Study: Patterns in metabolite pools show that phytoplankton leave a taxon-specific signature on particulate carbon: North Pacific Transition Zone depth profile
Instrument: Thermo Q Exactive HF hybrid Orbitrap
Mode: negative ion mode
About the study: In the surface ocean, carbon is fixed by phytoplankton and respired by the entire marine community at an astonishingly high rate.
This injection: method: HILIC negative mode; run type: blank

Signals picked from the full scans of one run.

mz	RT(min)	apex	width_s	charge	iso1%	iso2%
61.987	0.08	1.8e7	4	-	-	-
116.928	0.08	1.6e7	5	-	-	-
80.964	0.08	4.5e6	8	-	-	-
60.008	0.09	2.1e7	3	-	-	-
96.959	0.09	1.1e7	4	-	-	-
82.953	0.09	1.1e7	5	-	-	-
255.233	0.09	6.3e6	3	1	16	-
283.265	0.09	6.2e6	4	1	18	-
106.040	0.09	5.2e6	3	-	-	-
134.894	0.09	5.0e6	3	-	-	-
96.969	0.09	4.5e6	4	-	-	-
72.992	0.09	2.7e6	4	-	-	-
83.024	0.09	2.5e6	3	-	-	-
107.035	0.09	1.9e6	4	-	-	-
136.891	0.09	1.5e6	3	-	-	-
132.056	0.09	1.1e6	3	-	-	-
68.013	0.09	1.0e6	4	-	-	-
82.029	0.09	8.7e5	5	-	-	-
145.051	0.09	8.6e5	5	-	-	-
86.024	0.09	7.2e5	5	-	-	-
100.003	0.09	7.1e5	4	-	-	-
98.955	0.09	7.1e5	5	-	-	-
136.051	0.09	6.3e5	5	-	-	-
131.035	0.09	5.5e5	4	-	-	-
60.869	0.09	5.4e5	8	-	-	-
122.035	0.09	5.4e5	5	-	-	-
89.023	0.09	4.8e5	5	-	-	-
305.083	0.11	4.9e6	3	-	-	-
156.012	0.11	2.6e6	48	1	8	-
88.987	0.11	2.4e6	4	-	-	-
165.019	0.11	1.3e6	3	-	-	-
103.003	0.11	1.1e6	4	-	-	-
71.013	0.11	7.2e5	5	-	-	-
117.018	0.11	6.8e5	7	-	-	-
129.019	0.11	6.6e5	4	-	-	-
114.019	0.11	5.7e5	5	-	-	-
115.003	0.12	3.4e6	4	-	-	-
137.024	0.12	1.5e6	5	-	-	-
60.983	0.12	1.1e6	7	-	-	-
88.003	0.12	6.2e5	6	-	-	-
114.935	0.17	3.6e6	5	-	-	-
116.934	0.17	1.5e6	11	-	-	-
60.967	0.22	6.1e5	14	-	-	-
248.974	0.23	1.2e7	102	-	-	-
116.928	0.25	3.3e6	36	-	-	-
60.983	0.25	1.1e6	6	-	-	-
87.044	0.26	5.5e5	61	-	-	-
60.992	0.28	7.2e8	590	1	0	-
103.039	0.37	1.7e6	19	-	-	-
61.003	0.37	5.1e5	12	-	-	-
61.995	0.40	1.1e7	589	-	-	-
60.983	0.45	1.1e6	23	-	-	-
103.039	0.48	1.6e6	5	-	-	-
61.001	0.52	1.2e6	41	-	-	-
83.024	0.56	9.9e5	9	-	-	-
116.934	0.62	1.2e6	41	-	-	-
60.983	0.71	1.0e6	8	-	-	-
103.039	0.74	1.6e6	19	-	-	-
106.040	0.75	1.3e6	5	-	-	-
61.017	0.75	5.1e5	14	-	-	-
60.967	0.78	8.0e5	8	-	-	-
116.928	0.83	1.8e6	42	-	-	-
103.039	0.91	1.6e6	9	-	-	-
61.001	0.92	6.8e5	6	-	-	-
106.040	0.98	1.9e6	12	-	-	-
107.035	0.98	5.2e5	8	-	-	-
116.934	1.06	1.2e6	6	-	-	-
83.024	1.06	6.1e5	7	-	-	-
60.983	1.07	1.2e6	16	-	-	-
60.008	1.09	2.7e6	51	-	-	-
106.040	1.12	1.0e6	3	-	-	-
61.001	1.12	9.1e5	6	-	-	-
114.935	1.17	2.8e6	20	-	-	-
103.039	1.23	1.8e6	23	-	-	-
87.044	1.26	4.9e5	65	-	-	-
106.040	1.32	2.6e6	6	-	-	-
94.980	1.35	1.5e6	80	-	-	-
276.141	1.38	2.8e6	5	2	27	-
372.943	1.38	7.4e5	5	-	-	-
60.008	1.39	3.3e6	27	1	6	-
278.156	1.39	2.5e6	5	2	25	-
277.148	1.39	2.5e6	5	2	32	-
264.141	1.41	8.5e6	6	2	28	-
265.138	1.41	7.4e5	6	2	31	-
106.040	1.42	3.3e6	4	-	-	-
83.024	1.42	1.2e6	4	-	-	-
107.035	1.42	5.7e5	7	-	-	-
114.935	1.46	2.7e6	17	-	-	-
103.039	1.47	1.7e6	30	-	-	-
106.040	1.49	2.3e6	4	-	-	-
325.185	1.49	1.5e6	6	1	20	-
60.967	1.49	6.1e5	12	-	-	-
311.169	1.50	1.5e6	7	1	26	-
265.149	1.50	5.8e5	5	-	-	-
297.153	1.52	1.7e6	5	1	19	-
332.265	1.52	1.7e6	6	1	28	-
60.983	1.52	1.2e6	12	-	-	-
313.296	1.53	9.8e5	6	-	-	-
311.284	1.55	1.4e7	6	1	31	-
310.278	1.55	7.5e6	6	-	-	-
